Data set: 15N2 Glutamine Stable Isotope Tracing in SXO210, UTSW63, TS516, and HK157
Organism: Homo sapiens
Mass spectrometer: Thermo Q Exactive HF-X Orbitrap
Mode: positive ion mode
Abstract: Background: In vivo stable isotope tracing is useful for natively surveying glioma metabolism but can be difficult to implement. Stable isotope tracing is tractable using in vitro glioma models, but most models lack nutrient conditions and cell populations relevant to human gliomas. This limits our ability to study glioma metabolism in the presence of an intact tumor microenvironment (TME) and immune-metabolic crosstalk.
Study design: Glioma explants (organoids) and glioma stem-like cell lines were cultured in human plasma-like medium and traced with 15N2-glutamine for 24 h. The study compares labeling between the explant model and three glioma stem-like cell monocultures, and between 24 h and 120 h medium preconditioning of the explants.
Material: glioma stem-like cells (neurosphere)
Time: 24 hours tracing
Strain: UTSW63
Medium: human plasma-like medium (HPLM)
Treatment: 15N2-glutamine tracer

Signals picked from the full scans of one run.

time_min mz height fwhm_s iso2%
8.62 181.980 2.8e4 7 -
8.62 466.018 2.7e4 6 -
8.62 281.050 2.4e4 14 -
8.64 136.061 2.2e5 22 -
8.64 364.963 1.2e5 11 -
8.64 348.990 1.1e5 9 -
8.64 468.965 9.2e4 8 -
8.64 363.968 6.5e4 11 -
8.64 490.947 6.2e4 8 -
8.64 203.961 5.6e4 9 -
8.64 369.007 4.6e4 7 -
8.64 124.937 4.5e4 11 -
8.64 380.966 3.1e4 8 -
8.64 263.937 3.0e4 12 -
8.64 167.979 3.0e4 9 -
8.64 484.940 2.8e4 7 -
8.64 298.942 2.6e4 24 -
8.64 386.945 2.6e4 7 -
8.64 423.935 2.5e4 7 -
8.64 238.972 2.2e4 8 -
8.64 285.948 2.0e4 8 -
8.66 223.945 2.2e5 12 -
8.66 257.959 6.9e4 11 -
8.66 255.063 6.5e4 7 -
8.66 141.994 6.2e4 12 -
8.66 446.984 4.2e4 9 -
8.66 347.049 3.1e4 10 -
8.66 198.943 2.8e4 8 -
8.66 274.273 2.5e4 22 -
8.66 301.922 2.3e4 7 -
8.66 259.922 2.1e4 8 -
8.66 467.942 2.0e4 9 -
8.66 115.050 2.0e4 22 -
8.68 279.940 6.6e4 14 -
8.68 379.941 5.5e4 14 -
8.68 339.948 4.3e4 12 -
8.68 509.008 4.1e4 10 -
8.68 487.026 4.0e4 8 -
8.68 405.945 4.0e4 10 -
8.68 210.997 3.4e4 15 -
8.68 445.916 3.2e4 13 -
8.68 239.068 3.0e4 10 -
8.68 383.216 2.9e4 14 -
8.68 344.961 2.8e4 8 -
8.68 389.971 2.7e4 8 -
8.70 298.095 1.3e5 16 -
8.70 302.018 6.0e4 12 -
8.70 383.963 4.1e4 9 -
8.70 218.124 3.1e4 8 -
8.70 151.096 2.5e4 6 -
8.70 297.081 2.5e4 23 -
8.70 156.113 2.1e4 25 -
8.72 518.012 5.4e4 9 -
8.72 390.011 4.1e4 8 -
8.72 539.992 3.9e4 6 -
8.72 324.000 3.2e4 8 -
8.72 404.023 3.0e4 9 -
8.72 452.015 3.0e4 10 -
8.72 194.997 2.9e4 16 -
8.72 123.078 2.0e4 9 -
8.74 480.055 1.9e5 9 -
8.74 458.072 1.8e5 12 -
8.74 496.028 8.6e4 10 -
8.74 541.081 7.6e4 7 -
8.74 219.025 6.8e4 8 -
8.74 367.990 6.0e4 14 -
8.74 263.060 3.6e4 6 -
8.74 344.980 3.1e4 13 -
8.74 406.984 2.4e4 6 -
8.74 209.012 2.2e4 26 -
8.74 403.012 2.2e4 5 -
8.75 176.091 7.9e4 8 -
8.75 232.060 7.1e4 17 -
8.75 655.083 6.4e4 7 -
8.75 253.043 5.8e4 9 -
8.75 693.039 4.6e4 6 -
8.75 209.058 4.6e4 9 -
8.75 173.020 3.4e4 6 -
8.75 669.072 3.3e4 7 -
8.75 329.007 3.2e4 6 -
8.75 383.114 3.2e4 5 -
8.75 268.102 3.1e4 10 -
8.77 361.018 2.7e5 9 -
8.77 502.037 7.3e4 9 -
8.77 616.974 5.4e4 8 -
8.77 519.098 4.7e4 6 -
8.77 633.102 4.3e4 6 -
8.77 550.123 4.1e4 6 -
8.77 524.018 3.8e4 8 -
8.77 380.062 3.7e4 8 -
8.77 320.088 3.6e4 6 -
8.77 715.020 3.4e4 6 -
8.77 677.065 3.4e4 5 -
8.77 650.127 3.2e4 5 -
8.77 419.313 2.8e4 33 -
8.79 257.974 9.2e4 9 -
8.79 242.000 6.4e4 7 -
8.79 656.966 3.6e4 7 -
8.81 235.992 2.4e5 7 -
8.81 276.154 7.2e4 9 -
8.81 572.053 7.0e4 8 -
8.81 252.048 6.9e4 17 -
8.81 188.091 6.2e4 72 -
8.81 273.948 5.5e4 5 -
8.81 251.966 5.1e4 7 -
8.81 405.198 3.8e4 10 -
8.83 212.046 2.6e5 7 -
8.83 550.071 2.1e5 7 -
8.83 528.089 2.0e5 8 -
8.83 152.021 1.5e5 9 -
8.83 176.055 1.3e5 8 -
8.83 100.112 5.3e4 23 -
8.83 256.006 4.7e4 7 -
8.83 304.160 3.7e4 10 -
8.83 85.028 3.6e4 10 -
8.83 397.024 3.0e4 8 -
8.83 166.086 2.5e4 10 -
8.85 136.048 2.6e5 7 -
8.85 290.019 2.1e5 9 -
8.85 261.029 1.9e5 10 -
8.85 566.044 1.1e5 9 -
8.85 106.066 1.1e5 15 -
8.85 353.061 1.1e5 7 -
8.85 251.053 9.4e4 22 -
8.85 122.084 7.4e4 5 -
8.85 180.086 7.2e4 16 -
8.85 335.072 7.1e4 8 -
8.85 87.055 6.8e4 7 -
8.85 588.026 6.7e4 8 -
8.85 483.043 6.6e4 5 -
8.85 327.975 6.4e4 8 -
8.85 269.943 5.6e4 9 -
8.85 293.990 4.0e4 7 -
8.85 164.929 3.7e4 6 -
8.87 231.987 2.5e5 7 -
8.87 88.021 1.8e5 9 -
8.87 195.016 1.2e5 6 -
8.87 248.034 1.2e5 30 -
8.87 213.039 1.2e5 7 -
8.87 194.102 8.6e4 19 -
8.87 251.996 7.3e4 8 -
8.87 275.951 6.1e4 7 -
8.87 259.977 6.0e4 7 -
8.87 245.112 5.9e4 13 -
8.87 347.024 5.5e4 10 -
8.87 404.175 4.5e4 7 -
8.87 204.097 4.2e4 21 -
8.87 195.122 4.0e4 24 -
8.87 179.048 3.9e4 15 -
8.87 467.040 3.8e4 5 -
8.87 297.033 3.3e4 6 -
8.89 346.039 2.5e5 8 -
8.89 841.104 1.8e5 8 -
8.89 245.056 1.3e5 13 -
8.89 819.120 1.1e5 7 -
8.89 863.083 1.1e5 8 -
8.89 312.001 1.1e5 9 -
8.89 315.184 1.1e5 9 -
8.89 194.032 8.4e4 6 -
8.89 422.034 8.0e4 9 -
8.89 227.063 7.9e4 22 -
8.89 879.058 7.7e4 5 -
8.89 257.041 7.4e4 9 -
8.89 129.065 7.3e4 15 -
8.89 638.024 7.2e4 6 -
8.89 362.013 6.5e4 9 -
8.89 269.098 5.9e4 28 -
8.89 325.041 5.6e4 8 -
8.89 124.039 4.8e4 30 -
8.89 268.131 4.5e4 13 -
8.89 180.903 4.5e4 10 -
8.89 191.065 4.4e4 16 -
8.89 120.065 4.1e4 21 -
8.89 115.094 3.6e4 19 -
8.89 118.064 3.6e4 28 -
8.89 110.060 3.5e4 23 -
8.89 403.178 2.9e4 17 -
8.91 210.079 2.6e5 14 -
8.91 447.066 2.5e5 8 -
8.91 171.112 2.4e5 370 -
8.91 198.088 1.9e5 10 -
8.91 309.093 1.6e5 16 -
8.91 616.042 1.6e5 7 -
8.91 224.841 1.3e5 8 -
8.91 235.091 1.1e5 9 -
8.91 103.086 9.3e4 12 -
8.91 229.021 7.9e4 8 -
8.91 237.114 5.3e4 8 -
8.91 118.068 5.2e4 26 -
8.91 262.110 3.7e4 47 -
8.91 373.097 3.6e4 12 -
8.91 217.081 3.3e4 15 -
8.91 340.027 3.3e4 8 -
8.91 151.096 3.0e4 21 -
8.91 333.168 2.9e4 6 -
8.91 107.085 2.8e4 19 -
8.91 130.061 2.6e4 26 -
8.91 149.044 2.4e4 19 -
8.93 262.049 2.9e5 9 -
8.93 168.065 1.9e5 10 -
8.93 403.130 1.4e5 10 -
8.93 208.117 1.2e5 26 -
8.93 205.081 1.1e5 10 -
8.93 130.158 9.6e4 24 -
8.93 830.990 8.6e4 7 -
8.93 177.086 8.2e4 10 -
8.93 134.027 7.3e4 8 -
8.93 1012.087 6.8e4 8 -
8.93 749.104 6.3e4 9 -
8.93 768.119 6.1e4 10 -
8.93 119.081 5.0e4 20 -
8.93 134.117 4.3e4 20 -
8.93 139.111 4.3e4 31 -
8.93 270.147 4.3e4 16 -
8.93 134.081 3.3e4 9 -
8.93 77.579 3.3e4 12 -
8.93 162.112 3.2e4 9 -
8.93 124.999 3.1e4 7 -
8.93 146.980 2.6e4 10 -
8.95 126.054 2.8e5 10 -
8.95 160.060 2.5e5 7 -
8.95 97.028 2.4e5 9 -
8.95 378.989 1.8e5 7 -
8.95 132.065 1.8e5 9 -
8.95 392.965 1.4e5 7 -
8.95 809.008 1.1e5 8 -
8.95 183.061 1.0e5 14 -
8.95 380.987 8.7e4 9 -
8.95 398.973 8.2e4 7 -
8.95 394.963 7.9e4 8 -
8.95 616.071 7.6e4 10 -
8.95 109.028 7.2e4 5 -
8.95 760.582 7.1e4 13 -
8.95 78.768 6.7e4 9 -
8.95 759.011 6.6e4 9 -
8.95 984.070 6.6e4 8 -
8.95 414.948 6.4e4 8 -
8.95 144.982 6.2e4 16 -
8.95 90.074 5.9e4 13 -
8.95 625.113 5.5e4 8 -
8.95 756.022 5.3e4 6 -
8.95 392.984 5.1e4 5 -
8.95 696.013 5.1e4 10 -
8.95 108.044 4.5e4 12 -
8.95 743.037 3.4e4 7 -
8.95 268.103 3.1e4 8 -
8.95 77.625 3.0e4 14 -
8.95 77.636 2.5e4 14 -
8.97 263.086 2.0e5 10 -
8.97 285.068 1.8e5 16 -
8.97 98.060 1.8e5 10 -
8.97 301.042 1.3e5 14 -
8.97 683.998 1.2e5 8 -
8.97 705.979 1.2e5 8 -
8.97 99.055 1.1e5 149 -
8.97 310.086 9.8e4 10 -
8.97 546.025 9.4e4 13 -
8.97 132.101 8.0e4 36 -
8.97 127.038 7.8e4 7 -
8.97 162.075 7.1e4 19 -
8.97 122.106 6.5e4 37 -
8.97 114.055 6.2e4 17 -
8.97 100.075 6.1e4 88 -
8.97 852.011 6.0e4 8 -
8.97 1034.070 5.5e4 7 -
8.97 243.037 5.3e4 21 -
8.97 316.075 5.2e4 7 -
8.97 771.087 4.9e4 9 -
8.97 197.053 3.7e4 17 -
8.97 338.340 3.6e4 20 -
8.97 786.597 3.5e4 9 -
8.97 262.102 3.2e4 14 -
8.97 487.162 3.1e4 5 -
8.97 746.001 2.7e4 7 -
8.99 674.032 2.3e5 10 -
8.99 754.015 8.0e4 8 -
8.99 734.041 6.7e4 9 -
8.99 867.985 6.0e4 5 -
8.99 979.076 5.2e4 5 -
8.99 72.044 4.9e4 19 -
8.99 341.016 3.9e4 24 -
8.99 416.944 3.3e4 14 -
8.99 314.145 3.2e4 29 -
8.99 200.102 3.0e4 6 -
9.01 690.005 2.8e5 10 -
9.01 387.969 2.0e5 9 -
9.01 393.978 1.6e5 11 -
9.01 258.109 1.4e5 5 -
9.01 957.093 4.9e4 6 -
9.01 730.026 4.5e4 12 -
9.01 223.080 3.6e4 22 -
9.01 425.925 3.3e4 11 -
9.01 118.064 2.2e4 7 -
9.03 136.061 2.2e5 14 -
9.03 349.016 1.5e5 12 -
9.03 711.988 5.1e4 10 -
9.04 409.951 1.1e5 15 -
9.04 431.933 7.2e4 10 -
9.04 351.011 6.8e4 8 -
9.04 166.051 4.0e4 4 -
9.04 137.045 3.2e4 9 -
9.04 447.907 3.0e4 16 -
9.04 299.060 2.3e4 43 -
9.06 370.998 6.9e4 9 -
9.06 448.114 4.5e4 16 -
9.06 390.980 3.8e4 6 -
9.08 167.048 3.2e4 16 -
9.08 352.054 3.1e4 45 -
9.08 354.856 2.5e4 25 -
9.08 115.050 2.0e4 38 -
9.10 118.122 1.1e5 372 -
9.10 244.932 5.3e4 52 -
9.10 122.073 2.1e4 22 -
9.12 291.129 3.3e4 7 -
9.12 143.106 2.2e4 28 -
9.12 218.936 2.1e4 23 -
9.14 98.918 4.3e4 39 -
9.14 161.977 3.5e4 22 -
9.14 85.028 3.2e4 26 -
9.14 380.867 2.8e4 35 -
9.14 112.075 2.4e4 31 -
9.14 116.107 2.0e4 13 -
9.16 136.061 1.6e5 12 -
9.16 283.017 1.1e5 9 -
9.16 428.034 1.1e5 15 -
9.16 320.973 8.1e4 6 -
9.16 298.991 5.0e4 9 -
9.16 207.971 3.7e4 13 -
9.16 232.139 2.8e4 19 -
9.16 118.088 2.5e4 14 -
9.16 321.912 2.4e4 26 -
9.16 278.062 2.4e4 5 -
9.16 179.987 2.2e4 8 -
9.16 224.062 2.0e4 19 -
9.16 157.097 1.9e4 28 -
9.18 98.984 1.0e5 9 -
9.18 304.999 8.7e4 7 -
9.18 122.088 3.3e4 19 -
9.18 159.112 3.1e4 21 -
9.18 96.927 2.5e4 27 -
9.18 261.036 2.4e4 12 -
9.18 121.101 2.3e4 8 -
9.18 274.273 2.2e4 18 -
9.18 313.174 2.0e4 13 -
9.18 326.982 2.0e4 5 -
9.20 90.074 3.1e4 15 -
9.20 534.872 1.9e4 14 -
9.22 102.127 5.9e4 85 -
9.22 450.016 4.3e4 11 -
9.22 340.880 2.1e4 46 -
9.24 307.025 2.3e4 18 -
9.24 164.091 2.2e4 13 -
9.26 78.956 2.4e5 6 -
9.26 349.006 1.6e5 12 -
9.26 374.097 4.1e4 11 -
9.26 370.988 2.8e4 14 -
9.26 150.026 2.5e4 42 -
9.26 342.972 2.5e4 9 -
9.26 408.944 2.3e4 11 -
9.26 386.962 2.1e4 11 -
9.26 416.859 2.0e4 11 -
9.28 242.641 2.2e5 13 -
9.28 437.131 1.3e5 11 -
9.28 352.116 1.1e5 9 -
9.28 158.921 7.3e4 42 -
9.28 326.998 5.9e4 12 -
9.28 177.951 2.1e4 23 -
9.30 150.112 2.8e5 85 -
9.30 88.050 1.3e5 222 -
9.30 305.016 1.1e5 11 -
9.30 459.113 5.9e4 9 -
9.30 156.040 5.1e4 16 -
9.30 196.877 4.5e4 22 -
9.30 484.274 4.1e4 16 -
9.30 475.087 2.7e4 7 -
9.30 141.065 2.2e4 15 -
9.32 136.061 2.4e5 5 -
9.32 90.055 2.2e5 130 -
9.32 80.948 1.3e5 79 -
9.32 133.079 1.3e5 6 -
9.32 138.029 9.3e4 11 -
9.32 162.112 7.0e4 4 -
9.32 258.109 6.9e4 5 -
9.32 122.106 5.9e4 28 -
9.32 206.055 4.2e4 9 -
9.32 94.045 4.1e4 23 -
9.32 193.995 3.7e4 12 -
9.32 144.023 2.5e4 12 -
9.32 122.088 2.5e4 16 -
9.32 277.061 2.4e4 9 -
9.32 268.131 2.3e4 21 -
9.34 178.022 2.5e4 26 -
9.34 390.009 2.2e4 9 -
9.34 228.948 2.2e4 6 -
9.36 285.068 2.3e5 29 -
9.36 427.093 1.8e5 11 -
9.36 122.083 9.6e4 12 -
9.36 206.966 5.1e4 7 -
9.36 465.049 3.1e4 6 -
9.36 199.998 2.9e4 35 -
